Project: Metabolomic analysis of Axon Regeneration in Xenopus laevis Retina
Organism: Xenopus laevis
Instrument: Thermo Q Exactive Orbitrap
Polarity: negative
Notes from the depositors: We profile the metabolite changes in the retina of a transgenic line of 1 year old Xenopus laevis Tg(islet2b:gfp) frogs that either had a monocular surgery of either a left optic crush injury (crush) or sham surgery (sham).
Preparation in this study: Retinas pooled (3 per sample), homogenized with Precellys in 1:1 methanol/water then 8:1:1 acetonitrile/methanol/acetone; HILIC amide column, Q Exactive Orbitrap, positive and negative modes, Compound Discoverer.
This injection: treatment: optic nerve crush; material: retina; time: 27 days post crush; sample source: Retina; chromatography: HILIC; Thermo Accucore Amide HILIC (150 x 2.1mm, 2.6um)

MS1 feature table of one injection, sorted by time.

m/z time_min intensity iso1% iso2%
498.784 1.16 2.0e3 - -
154.923 1.16 2.0e3 - -
235.083 1.18 3.3e4 - -
82.953 1.20 1.8e4 - -
185.865 1.20 9.4e3 - -
135.970 1.23 1.0e4 - -
110.975 1.23 6.7e3 - -
191.854 1.25 1.9e4 - -
139.001 1.25 1.4e4 - -
212.883 1.25 3.0e3 - -
68.994 1.29 3.1e4 - -
257.819 1.29 2.6e4 - -
141.867 1.29 2.0e4 - -
143.864 1.29 1.3e4 - -
197.802 1.29 6.6e3 - -
195.805 1.29 5.2e3 - -
214.135 1.29 4.8e3 - -
189.864 1.29 4.7e3 - -
186.864 1.29 4.6e3 - -
111.978 1.29 2.3e3 - -
198.040 1.29 2.1e3 - -
177.844 1.30 3.7e3 - -
129.975 1.32 2.4e4 - -
159.878 1.32 2.2e4 - -
197.889 1.32 1.8e4 - -
186.897 1.32 1.6e4 - -
161.875 1.32 1.4e4 - -
138.005 1.32 5.7e3 - -
170.943 1.32 4.6e3 - -
187.856 1.32 4.1e3 - -
236.005 1.32 3.8e3 - -
256.822 1.32 2.3e3 - -
190.855 1.32 2.2e3 - -
87.705 1.32 2.1e3 - -
231.810 1.32 1.8e3 - -
195.816 1.34 2.1e3 - -
146.965 1.39 3.9e4 - -
212.884 1.39 3.7e4 - -
129.975 1.39 3.7e4 - -
186.001 1.39 3.3e4 - -
137.008 1.39 2.6e4 - -
128.959 1.39 2.6e4 - -
221.800 1.39 2.6e4 - -
236.087 1.39 2.1e4 - -
207.918 1.39 1.7e4 - -
224.909 1.39 1.4e4 - -
102.956 1.39 1.3e4 - -
213.883 1.39 1.3e4 - -
316.948 1.39 1.2e4 - -
119.946 1.39 1.0e4 - -
197.963 1.39 1.0e4 - -
82.953 1.39 8.4e3 - -
135.970 1.39 7.9e3 - -
196.946 1.39 7.3e3 - -
305.963 1.39 6.3e3 - -
199.886 1.39 5.8e3 - -
188.894 1.39 5.8e3 - -
307.961 1.39 5.3e3 - -
206.921 1.39 5.2e3 - -
104.953 1.39 4.7e3 - -
122.893 1.39 4.7e3 - -
124.983 1.39 4.4e3 - -
89.023 1.39 4.3e3 - -
159.886 1.39 4.3e3 - -
118.013 1.39 4.2e3 - -
311.169 1.39 4.1e3 - -
170.943 1.39 4.1e3 - -
115.003 1.39 4.1e3 - -
175.981 1.39 4.0e3 - -
215.877 1.39 3.9e3 - -
232.858 1.39 3.9e3 - -
145.949 1.39 3.8e3 - -
92.927 1.39 3.4e3 - -
265.951 1.39 3.1e3 - -
234.856 1.39 3.1e3 - -
218.881 1.39 3.1e3 - -
225.827 1.39 2.5e3 - -
195.905 1.39 2.3e3 - -
198.890 1.39 2.0e3 - -
240.902 1.41 8.0e3 - -
422.230 1.41 5.7e3 - -
325.184 1.41 5.6e3 - -
163.846 1.41 2.6e3 - -
243.903 1.41 2.6e3 - -
130.957 1.41 2.2e3 - -
170.883 1.43 1.8e3 - -
213.916 1.46 2.9e3 - -
171.831 1.46 1.8e3 - -
221.800 1.48 3.4e4 - -
249.849 1.48 8.0e3 - -
197.802 1.48 5.8e3 - -
129.975 1.49 4.0e4 - -
146.965 1.49 3.9e4 - -
243.899 1.49 3.6e4 - -
421.227 1.49 3.2e4 - -
248.960 1.49 2.9e4 - -
114.016 1.49 2.8e4 - -
128.959 1.49 2.4e4 - -
186.897 1.49 2.1e4 - -
180.899 1.49 2.0e4 - -
316.948 1.49 1.3e4 - -
245.895 1.49 1.3e4 - -
119.946 1.49 1.3e4 - -
235.926 1.49 1.1e4 - -
239.903 1.49 1.0e4 - -
384.936 1.49 7.8e3 - -
168.886 1.49 6.6e3 - -
298.943 1.49 5.2e3 - -
242.899 1.49 4.1e3 - -
223.830 1.49 1.8e3 - -
87.706 1.53 2.3e3 - -
228.821 1.56 2.9e3 - -
789.372 1.56 2.2e3 - -
178.833 1.56 2.0e3 - -
129.975 1.58 4.2e4 - -
185.865 1.58 4.0e4 - -
137.008 1.58 3.9e4 - -
114.016 1.58 3.7e4 - -
212.884 1.58 3.5e4 - -
146.965 1.58 3.2e4 - -
248.960 1.58 3.1e4 - -
82.971 1.58 3.1e4 - -
180.899 1.58 2.7e4 - -
196.811 1.58 2.6e4 - -
157.871 1.58 2.6e4 - -
139.001 1.58 2.4e4 - -
186.001 1.58 2.3e4 - -
170.870 1.58 2.3e4 - -
197.889 1.58 2.2e4 - -
207.918 1.58 2.0e4 - -
157.870 1.58 1.9e4 - -
226.824 1.58 1.9e4 - -
68.994 1.58 1.8e4 - -
186.897 1.58 1.8e4 - -
93.007 1.58 1.7e4 - -
141.867 1.58 1.6e4 - -
316.948 1.58 1.6e4 - -
159.878 1.58 1.6e4 - -
245.895 1.58 1.4e4 - -
189.931 1.58 1.3e4 - -
224.803 1.58 1.2e4 - -
119.946 1.58 1.2e4 - -
146.938 1.58 1.2e4 - -
161.875 1.58 1.1e4 - -
224.908 1.58 1.1e4 - -
235.926 1.58 9.8e3 - -
196.947 1.58 9.2e3 - -
197.963 1.58 8.8e3 - -
168.886 1.58 8.2e3 - -
213.883 1.58 8.2e3 - -
135.970 1.58 7.8e3 - -
240.902 1.58 7.7e3 - -
231.931 1.58 7.4e3 - -
102.956 1.58 7.3e3 - -
199.886 1.58 7.1e3 - -
325.185 1.58 6.6e3 - -
384.936 1.58 6.4e3 - -
258.916 1.58 6.4e3 - -
332.922 1.58 5.9e3 - -
251.846 1.58 5.9e3 - -
145.949 1.58 5.8e3 - -
111.019 1.58 5.7e3 - -
249.099 1.58 5.6e3 - -
160.022 1.58 5.6e3 - -
188.894 1.58 5.1e3 - -
192.928 1.58 5.1e3 - -
122.893 1.58 5.0e3 - -
188.933 1.58 4.9e3 - -
152.925 1.58 4.8e3 - -
105.959 1.58 4.8e3 - -
248.887 1.58 4.7e3 - -
196.892 1.58 4.4e3 - -
186.864 1.58 4.3e3 - -
311.169 1.58 3.9e3 - -
220.834 1.58 3.9e3 - -
238.858 1.58 3.7e3 - -
104.953 1.58 3.7e3 - -
210.867 1.58 3.6e3 - -
339.200 1.58 3.5e3 - -
173.084 1.58 3.4e3 - -
265.877 1.58 3.3e3 - -
179.841 1.58 2.9e3 - -
265.951 1.58 2.9e3 - -
172.941 1.58 2.7e3 - -
132.869 1.58 2.6e3 - -
177.012 1.58 2.1e3 - -
208.837 1.58 2.1e3 - -
253.773 1.58 2.0e3 - -
183.848 1.58 2.0e3 - -
87.708 1.60 2.3e3 - -
789.347 1.60 1.9e3 - -
190.928 1.63 2.9e4 - -
195.805 1.63 5.6e3 - -
389.120 1.63 2.7e3 - -
395.140 1.63 1.9e3 - -
180.899 1.69 1.5e4 - -
146.938 1.69 1.3e4 - -
159.868 1.69 9.1e3 - -
384.936 1.69 7.6e3 - -
372.130 1.69 3.8e3 - -
199.799 1.69 3.4e3 - -
121.943 1.69 3.2e3 - -
211.915 1.69 2.7e3 - -
238.931 1.69 2.7e3 - -
87.706 1.69 2.4e3 - -
115.003 1.69 2.1e3 - -
93.007 1.74 1.8e4 - -
197.889 1.74 1.1e4 - -
264.935 1.74 5.3e3 - -
196.946 1.74 5.2e3 - -
203.844 1.74 4.3e3 - -
118.013 1.74 4.1e3 - -
236.081 1.74 3.5e3 - -
108.934 1.74 2.8e3 - -
362.101 1.74 2.7e3 - -
253.827 1.74 1.9e3 - -
265.851 1.74 1.9e3 - -
368.122 1.74 1.9e3 - -
206.840 1.74 1.8e3 - -
157.871 1.76 2.7e4 - -
164.004 1.76 1.6e4 - -
197.802 1.76 6.9e3 - -
105.959 1.76 6.8e3 - -
195.806 1.76 5.4e3 - -
202.802 1.76 3.8e3 - -
180.878 1.76 2.7e3 - -
107.993 1.84 3.0e4 - -
171.831 1.84 2.8e3 - -
139.001 1.86 3.6e4 - -
82.971 1.86 2.6e4 - -
167.836 1.86 8.1e3 - -
177.865 1.86 7.0e3 - -
212.884 1.86 3.9e3 - -
180.878 1.86 3.7e3 - -
314.729 1.86 3.4e3 - -
87.710 1.86 1.9e3 - -
198.808 1.88 3.5e4 - -
138.859 1.88 2.8e4 - -
138.005 1.88 9.5e3 - -
105.959 1.88 7.5e3 - -
169.833 1.88 6.6e3 - -
312.731 1.88 4.9e3 - -
173.084 1.88 3.8e3 - -
181.860 1.88 1.8e3 - -
191.855 1.90 2.8e4 - -
68.994 1.90 1.8e4 - -
135.970 1.90 1.1e4 - -
146.938 1.90 1.1e4 - -
143.864 1.90 6.0e3 - -
255.771 1.90 3.4e3 - -
156.056 1.90 2.5e3 - -
179.841 1.90 2.2e3 - -
168.886 1.90 2.0e3 - -
194.855 1.90 1.9e3 - -
331.655 1.91 5.6e3 - -
329.657 1.91 4.4e3 - -
375.605 1.91 2.5e3 - -
327.659 1.91 2.0e3 - -
171.831 1.93 2.8e3 - -
333.653 1.93 2.8e3 - -
199.810 1.93 2.1e3 - -
191.000 1.97 1.3e4 - -
201.821 1.97 6.7e3 - -
68.994 1.98 2.3e4 - -
173.084 1.98 3.7e3 - -
160.867 1.98 1.9e3 - -
138.005 2.00 1.0e4 - -
179.862 2.00 3.7e3 - -
87.707 2.00 2.1e3 - -
137.008 2.02 4.2e4 - -
248.960 2.02 2.9e4 - -
114.016 2.02 2.2e4 - -
129.975 2.02 2.2e4 - -
186.103 2.02 1.3e4 - -
105.959 2.02 1.2e4 - -
125.899 2.02 1.1e4 - -
422.230 2.02 8.7e3 - -
258.916 2.02 7.9e3 - -
332.922 2.02 5.3e3 - -
336.859 2.02 4.1e3 - -
452.923 2.02 3.8e3 - -
183.848 2.02 3.1e3 - -
326.903 2.02 2.5e3 - -
520.910 2.02 2.1e3 - -
168.875 2.02 2.0e3 - -
146.907 2.02 1.9e3 - -
142.896 2.04 2.5e4 - -
87.706 2.04 1.9e3 - -
138.859 2.05 4.1e4 - -
82.971 2.05 4.1e4 - -
182.810 2.05 4.0e4 - -
170.870 2.05 3.9e4 - -
107.993 2.05 3.9e4 - -
186.001 2.05 3.9e4 - -
180.899 2.05 3.8e4 - -
208.786 2.05 3.6e4 - -
128.958 2.05 3.6e4 - -
220.766 2.05 3.5e4 - -
191.854 2.05 3.4e4 - -
158.846 2.05 3.4e4 - -
257.819 2.05 3.3e4 - -
231.810 2.05 3.1e4 - -
255.822 2.05 3.0e4 - -
172.867 2.05 2.8e4 - -
124.923 2.05 2.6e4 - -
196.811 2.05 2.6e4 12 -
201.821 2.05 2.6e4 - -
164.004 2.05 2.6e4 - -
126.921 2.05 2.5e4 - -
185.865 2.05 2.1e4 - -
146.938 2.05 2.1e4 - -
135.970 2.05 1.9e4 - -
166.832 2.05 1.7e4 - -
159.869 2.05 1.7e4 - -
316.948 2.05 1.7e4 - -
80.916 2.05 1.6e4 - -
271.744 2.05 1.6e4 - -
199.823 2.05 1.6e4 - -
256.049 2.05 1.5e4 - -
235.926 2.05 1.5e4 - -
218.817 2.05 1.5e4 - -
220.814 2.05 1.5e4 - -
78.918 2.05 1.4e4 - -
305.963 2.05 1.3e4 - -
102.956 2.05 1.3e4 - -
307.961 2.05 1.2e4 - -
182.896 2.05 1.1e4 - -
144.894 2.05 1.1e4 - -
196.946 2.05 1.0e4 - -
231.931 2.05 9.7e3 - -
259.816 2.05 9.6e3 - -
246.805 2.05 9.3e3 - -
264.935 2.05 9.0e3 - -
277.131 2.05 8.2e3 - -
144.893 2.05 7.9e3 - -
179.902 2.05 7.9e3 - -
384.936 2.05 7.5e3 - -
325.185 2.05 7.5e3 - -
207.918 2.05 7.2e3 - -
98.906 2.05 7.2e3 - -
126.880 2.05 6.7e3 - -
119.946 2.05 6.7e3 - -
203.819 2.05 6.6e3 - -
263.115 2.05 6.5e3 - -
248.887 2.05 6.1e3 - -
247.749 2.05 6.0e3 - -
170.943 2.05 5.9e3 - -
169.873 2.05 5.7e3 - -
225.897 2.05 5.5e3 - -
108.934 2.05 5.4e3 - -
100.904 2.05 5.3e3 - -
210.884 2.05 5.3e3 - -
309.958 2.05 5.3e3 - -
187.894 2.05 5.3e3 - -
349.913 2.05 5.3e3 - -
188.933 2.05 5.2e3 - -
195.805 2.05 5.2e3 - -
251.787 2.05 5.0e3 - -
238.858 2.05 4.6e3 - -
222.811 2.05 4.6e3 - -
228.994 2.05 4.5e3 - -
311.169 2.05 4.5e3 - -
276.714 2.05 4.4e3 - -
104.953 2.05 4.4e3 - -
194.924 2.05 4.2e3 - -
171.870 2.05 3.9e3 - -
217.865 2.05 3.8e3 - -
240.855 2.05 3.7e3 - -
264.764 2.05 3.5e3 - -
146.891 2.05 3.5e3 - -
181.899 2.05 3.4e3 - -
174.864 2.05 3.3e3 - -
133.991 2.05 3.3e3 - -
262.767 2.05 3.1e3 - -
111.019 2.05 3.1e3 - -
326.830 2.05 3.0e3 - -
100.903 2.05 2.9e3 - -
353.908 2.05 2.9e3 - -
171.831 2.05 2.9e3 - -
118.930 2.05 2.8e3 - -
145.949 2.05 2.7e3 - -
335.862 2.05 2.7e3 - -
258.830 2.05 2.7e3 - -
250.884 2.05 2.6e3 - -
121.943 2.05 2.5e3 - -
256.822 2.05 2.3e3 - -
423.223 2.05 2.1e3 - -
332.123 2.05 2.1e3 - -
789.330 2.05 2.0e3 - -
216.818 2.05 2.0e3 - -
179.863 2.05 1.9e3 - -
378.151 2.05 1.9e3 - -
159.844 2.07 3.2e3 - -
154.923 2.07 2.6e3 - -
197.922 2.07 2.4e3 - -
87.708 2.07 2.1e3 - -
231.812 2.09 3.7e3 - -
172.083 2.09 2.7e3 - -
285.708 2.11 3.9e4 - -
233.808 2.11 3.4e4 - -
